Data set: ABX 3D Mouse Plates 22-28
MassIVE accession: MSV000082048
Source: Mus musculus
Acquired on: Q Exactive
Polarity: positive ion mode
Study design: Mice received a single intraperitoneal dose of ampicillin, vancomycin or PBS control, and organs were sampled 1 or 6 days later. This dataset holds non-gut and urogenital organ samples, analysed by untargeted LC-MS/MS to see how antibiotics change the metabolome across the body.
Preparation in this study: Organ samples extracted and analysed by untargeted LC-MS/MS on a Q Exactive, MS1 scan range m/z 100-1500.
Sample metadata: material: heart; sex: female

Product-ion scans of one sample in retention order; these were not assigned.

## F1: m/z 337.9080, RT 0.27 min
96.922 4
131.046 4
156.886 16
169.987 4
174.896 31
180.904 10
191.040 51
191.077 4
196.878 11
201.933 100
240.039 7
295.019 4
318.938 4
320.807 6

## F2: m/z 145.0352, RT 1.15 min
84.960 14
97.008 5
121.966 10
122.019 100
126.956 5

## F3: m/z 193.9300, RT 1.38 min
58.066 28
135.044 100
170.914 6
188.925 9
193.931 9

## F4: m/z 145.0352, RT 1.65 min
84.960 17
97.008 6
121.966 13
122.019 100
126.956 6

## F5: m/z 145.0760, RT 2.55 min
84.960 14
97.008 6
104.009 4
117.070 5
121.966 5
122.019 100
145.076 92

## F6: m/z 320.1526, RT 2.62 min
71.061 4
138.022 51
320.153 100

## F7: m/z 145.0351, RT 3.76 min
84.960 11
97.008 6
104.009 5
117.070 6
121.966 11
122.019 100

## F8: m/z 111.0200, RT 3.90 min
55.055 4
69.934 6
70.942 12
70.958 16
78.999 3
87.004 11
88.004 100
88.952 5
88.968 3
89.002 22
97.010 38
98.007 8

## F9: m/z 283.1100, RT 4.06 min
57.010 4
64.093 4
76.992 5
77.026 5
81.070 59
213.102 9
223.095 42
226.074 39
229.097 12
241.097 100
255.111 10

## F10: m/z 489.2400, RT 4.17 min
59.894 5
63.933 4
141.887 5
149.023 5
183.971 5
201.892 5
229.075 26
269.105 41
333.174 23
351.184 24
369.195 100
370.199 8
387.206 23
443.232 9

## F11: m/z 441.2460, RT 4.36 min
59.050 7
105.935 6
116.109 7
156.167 7
187.167 7
215.054 6
239.078 6
365.228 11
441.247 100

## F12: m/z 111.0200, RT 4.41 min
70.942 4
70.958 9
78.999 3
87.004 7
88.004 100
89.002 22
97.010 36
98.007 8

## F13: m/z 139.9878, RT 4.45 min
56.965 6
57.935 16
74.097 9
98.961 11
116.972 100
139.988 5

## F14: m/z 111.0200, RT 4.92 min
70.942 6
70.958 8
77.999 4
78.999 4
87.004 16
88.004 100
89.002 21
97.009 35
98.007 7

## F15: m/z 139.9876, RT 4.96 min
56.965 4
57.935 18
74.097 4
98.961 10
116.972 100
139.988 5

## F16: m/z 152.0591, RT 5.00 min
69.934 15
70.942 62
70.958 87
88.952 16
88.968 25
111.968 100
111.984 46
113.964 13
128.971 16
129.979 23
129.995 13
146.973 11
146.982 12
152.056 25

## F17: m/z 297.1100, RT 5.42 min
75.031 5
80.072 5
81.911 6
110.951 6
116.972 9
133.065 100
140.000 7
173.011 8
174.990 7
177.005 10
232.927 9
273.845 7
274.095 11

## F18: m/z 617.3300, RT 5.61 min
117.070 4
129.070 4
143.086 5
151.065 3
155.085 4
157.101 33
158.109 10
170.097 4
171.117 3
240.175 100
241.179 4
300.195 4

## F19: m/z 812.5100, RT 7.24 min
60.081 3
86.096 20
125.000 4
184.073 100
185.077 12
186.077 5

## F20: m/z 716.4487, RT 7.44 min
70.065 5
86.096 56
125.096 5
146.981 30
184.073 100
257.086 6
391.415 6
533.377 10

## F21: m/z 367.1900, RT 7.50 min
116.972 37
116.985 12
131.000 21
158.995 29
170.995 9
173.011 52
174.990 56
177.006 23
185.010 10
187.027 10
189.006 48
285.137 12
303.145 100
321.156 40

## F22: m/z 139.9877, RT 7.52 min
57.935 17
74.097 11
98.961 10
116.972 100
139.988 6

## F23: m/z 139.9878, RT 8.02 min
57.935 17
74.097 10
98.961 10
116.972 100
139.988 6

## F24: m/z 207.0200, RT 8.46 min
115.964 100
116.972 3
133.975 22
156.991 4
165.991 8
184.002 11

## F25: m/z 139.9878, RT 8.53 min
57.935 17
74.097 13
98.961 10
116.972 100
139.988 6

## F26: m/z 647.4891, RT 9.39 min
79.014 6
95.085 6
252.271 7
256.279 7
262.254 14
264.268 100
265.272 33
369.426 7
605.875 8
647.480 11

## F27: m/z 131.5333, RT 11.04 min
62.929 17
88.004 100
89.002 20
97.010 38
98.007 5
115.964 19
121.966 12

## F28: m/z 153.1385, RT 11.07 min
112.087 3
153.139 100

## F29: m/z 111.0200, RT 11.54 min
69.045 4
70.065 17
88.004 100
89.002 30
97.010 42
98.007 11
